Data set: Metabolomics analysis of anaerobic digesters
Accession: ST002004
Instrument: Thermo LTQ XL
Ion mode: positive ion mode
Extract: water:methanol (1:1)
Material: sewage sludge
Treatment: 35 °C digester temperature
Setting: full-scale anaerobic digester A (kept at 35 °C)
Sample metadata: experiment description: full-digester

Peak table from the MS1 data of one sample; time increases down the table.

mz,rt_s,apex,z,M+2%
249.206,38,1.9e4,-,-
473.264,38,1.7e4,-,-
227.128,38,1.3e4,-,-
502.279,38,9.7e3,-,-
64.015,39,3.1e5,-,-
432.238,39,2.7e5,1,-
415.211,39,1.9e5,1,-
357.311,39,1.2e5,1,-
394.352,39,7.6e4,1,-
452.394,39,4.7e4,1,-
524.451,39,2.8e4,1,-
293.105,39,2.4e4,-,-
291.253,39,2.0e4,-,-
133.027,39,1.9e4,-,-
308.279,39,1.8e4,-,-
233.175,39,1.6e4,-,-
425.135,39,1.6e4,-,-
596.508,39,1.5e4,-,-
293.195,39,1.3e4,-,-
408.931,39,1.3e4,-,-
453.167,39,1.2e4,-,-
305.268,39,1.2e4,-,-
582.492,39,1.1e4,-,-
538.466,39,1.0e4,-,-
600.466,39,1.0e4,-,-
60.044,40,3.1e5,-,-
380.337,40,6.1e4,1,-
363.310,40,3.7e4,-,-
445.233,40,3.4e4,1,-
366.285,40,2.5e4,-,-
245.988,40,2.0e4,-,-
291.216,40,1.9e4,-,-
570.545,40,1.8e4,-,-
216.159,40,1.7e4,-,-
235.154,40,1.7e4,-,-
292.905,40,1.6e4,-,-
276.180,40,1.5e4,-,-
209.153,40,1.5e4,-,-
474.248,40,1.4e4,-,-
584.561,40,1.2e4,-,-
368.264,40,1.2e4,-,-
104.992,40,1.1e4,-,-
354.248,40,1.0e4,-,-
435.367,40,9.5e3,-,-
228.962,41,2.6e4,-,-
352.306,41,1.9e4,-,-
409.290,41,1.6e4,-,-
253.162,41,1.6e4,-,-
351.249,41,1.4e4,-,-
335.279,41,1.4e4,-,-
279.179,41,9.6e3,-,-
317.247,41,9.4e3,-,-
264.180,41,9.0e3,-,-
228.196,42,7.9e4,1,-
424.327,42,2.4e4,-,-
214.180,42,1.9e4,-,-
221.175,42,1.3e4,-,-
467.332,42,1.3e4,-,-
269.193,42,1.3e4,-,-
235.190,42,9.7e3,-,-
286.274,42,9.2e3,-,-
144.982,43,2.3e5,-,-
510.435,43,5.1e4,1,-
244.227,43,4.9e4,-,-
243.170,43,3.5e4,-,-
237.102,43,3.2e4,-,-
482.368,43,3.1e4,1,-
287.058,43,2.9e4,-,-
83.060,43,1.7e4,-,-
322.222,43,1.1e4,-,-
626.519,43,8.9e3,-,-
207.159,44,1.0e5,-,-
568.477,44,2.1e4,1,-
224.186,44,2.1e4,-,-
424.363,45,1.0e5,1,-
324.238,45,9.3e4,1,-
231.159,45,7.0e4,1,7
249.169,45,5.8e4,-,-
438.378,45,5.6e4,1,-
295.120,45,2.8e4,-,-
191.127,45,2.5e4,-,-
289.201,45,2.4e4,-,-
266.196,45,2.2e4,-,-
208.154,45,2.2e4,-,-
271.151,45,2.0e4,-,-
714.536,45,1.9e4,1,-
329.193,45,1.4e4,-,-
283.069,45,1.4e4,-,-
297.117,45,1.1e4,-,-
286.237,46,3.6e4,-,-
396.332,46,3.1e4,-,-
490.352,46,3.0e4,-,-
656.494,46,2.7e4,-,-
159.043,46,2.6e4,-,-
268.097,46,1.4e4,-,-
345.167,46,1.2e4,-,-
429.297,46,1.1e4,-,-
271.190,46,8.8e3,-,-
387.235,46,8.8e3,-,-
288.253,47,2.1e5,-,-
146.980,47,1.5e5,-,-
382.280,47,1.1e5,1,-
440.321,47,8.0e4,1,-
502.373,47,7.8e4,1,-
498.363,47,6.9e4,1,-
598.451,47,5.1e4,1,-
540.409,47,4.5e4,-,-
511.389,47,3.9e4,-,-
496.419,47,3.7e4,1,-
554.461,47,2.9e4,-,-
142.016,47,1.9e4,-,-
103.955,47,1.0e4,-,-
584.436,47,1.0e4,-,-
310.222,47,9.9e3,-,-
227.164,47,9.5e3,-,-
403.208,47,9.1e3,-,-
273.167,48,8.6e4,-,-
468.389,48,7.3e4,-,-
482.404,48,5.7e4,-,-
115.075,48,3.7e4,-,-
540.447,48,2.7e4,-,-
656.530,48,1.7e4,-,-
309.227,48,3.5e5,-,-
193.143,48,3.3e5,-,-
500.379,48,2.6e5,-,-
442.337,48,2.5e5,-,-
384.295,48,2.1e5,-,-
297.242,48,1.9e5,-,-
558.420,48,1.7e5,-,-
578.436,48,1.6e5,-,-
520.394,48,1.5e5,-,-
616.462,48,1.5e5,-,-
367.269,48,1.4e5,-,-
295.227,48,1.3e5,-,-
311.221,48,9.1e4,-,-
293.211,48,8.0e4,-,-
557.411,48,5.2e4,-,-
673.495,48,4.8e4,-,-
584.472,48,3.1e4,-,-
331.209,48,2.6e4,-,-
447.292,48,1.1e4,-,-
614.446,49,7.4e4,1,-
356.264,49,7.1e4,-,-
643.467,49,5.6e4,2,-
284.222,49,5.5e4,-,-
672.490,49,5.3e4,-,-
458.332,49,4.8e4,-,-
580.416,49,4.5e4,-,-
328.196,49,4.3e4,-,-
703.509,49,3.6e4,-,-
516.373,49,3.6e4,-,-
114.091,49,3.6e4,-,-
289.161,49,3.5e4,-,-
114.091,49,3.4e4,-,-
689.490,49,2.7e4,-,-
282.242,49,2.6e4,-,-
730.531,49,2.5e4,1,-
630.441,49,1.9e4,-,-
181.028,49,1.9e4,-,-
600.433,49,1.6e4,-,-
194.657,49,1.4e4,-,-
117.091,49,1.4e4,-,-
81.044,49,1.4e4,-,-
300.289,50,2.3e5,1,-
527.384,50,8.3e4,2,-
585.426,50,8.1e4,2,-
556.404,50,6.5e4,-,-
324.069,50,4.2e4,-,-
400.290,50,4.0e4,-,-
316.284,50,3.8e4,-,-
602.428,50,2.9e4,-,-
697.487,50,2.2e4,-,-
492.363,50,2.2e4,-,-
578.418,50,1.9e4,-,-
667.479,50,1.9e4,-,-
342.248,50,1.9e4,-,-
542.389,50,1.7e4,-,-
66.149,50,1.6e4,-,-
242.175,50,1.6e4,-,-
286.274,51,8.9e4,-,-
256.263,51,5.2e4,-,-
326.378,51,3.7e4,-,-
308.095,51,2.5e4,-,-
328.321,51,2.3e4,-,-
617.433,51,2.2e4,-,-
416.248,51,1.8e4,-,-
246.206,51,1.8e4,-,-
127.050,51,1.5e4,-,-
406.202,52,1.4e5,1,-
287.116,52,4.1e4,-,-
332.330,52,1.5e4,-,-
270.315,53,2.7e4,-,-
372.259,53,1.8e4,-,-
242.284,54,2.4e5,1,-
304.299,54,7.4e4,1,-
101.071,54,4.8e4,-,-
118.086,54,2.3e4,-,-
123.091,55,9.9e4,-,-
358.367,55,2.4e4,-,-
165.109,55,1.4e4,-,-
